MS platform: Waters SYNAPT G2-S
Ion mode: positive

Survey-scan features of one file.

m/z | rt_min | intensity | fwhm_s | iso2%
1048.388 | 26.20 | 6.5e2 | 12 | -
598.318 | 26.20 | 6.0e2 | 30 | -
986.410 | 26.20 | 5.1e2 | 2 | -
927.448 | 26.20 | 9.0e2 | 9 | -
375.180 | 26.20 | 8.8e2 | 13 | -
893.424 | 26.20 | 5.1e2 | 1 | -
594.217 | 26.21 | 5.3e2 | 13 | -
212.022 | 26.21 | 4.5e2 | 3 | -
226.985 | 26.21 | 4.5e2 | 11 | -
813.302 | 26.21 | 4.5e2 | 4 | -
359.172 | 26.21 | 4.2e2 | 2 | -
1047.385 | 26.21 | 9.3e2 | 6 | -
969.483 | 26.21 | 7.2e2 | 4 | -
628.194 | 26.21 | 5.7e2 | 2 | -
593.234 | 26.21 | 5.5e2 | 25 | -
140.002 | 26.22 | 5.6e2 | 2 | -
987.416 | 26.22 | 4.8e2 | 20 | -
1028.449 | 26.22 | 6.8e2 | 4 | -
775.303 | 26.23 | 5.5e2 | 3 | -
831.272 | 26.26 | 6.4e2 | 7 | -
632.258 | 26.26 | 6.7e2 | 4 | -
417.156 | 26.26 | 6.5e2 | 21 | -
613.230 | 26.26 | 5.3e2 | 6 | -
846.646 | 26.26 | 4.9e2 | 5 | -
496.420 | 26.27 | 7.1e2 | 16 | -
912.334 | 26.27 | 4.4e2 | 12 | -
716.322 | 26.29 | 5.0e2 | 11 | -
632.253 | 26.33 | 7.5e2 | 7 | -
763.384 | 26.35 | 5.4e2 | 6 | -
891.424 | 26.37 | 6.1e2 | 4 | -
892.399 | 26.37 | 8.3e2 | 6 | -
871.303 | 26.37 | 4.2e2 | 10 | -
969.474 | 26.40 | 8.1e2 | 4 | -
315.053 | 26.40 | 6.8e2 | 26 | -
306.308 | 26.40 | 5.1e2 | 2 | -
781.505 | 26.40 | 4.6e2 | 7 | -
493.349 | 26.41 | 7.1e2 | 8 | -
831.256 | 26.41 | 6.2e2 | 3 | -
802.625 | 26.41 | 5.9e2 | 17 | -
268.978 | 26.41 | 4.2e2 | 12 | -
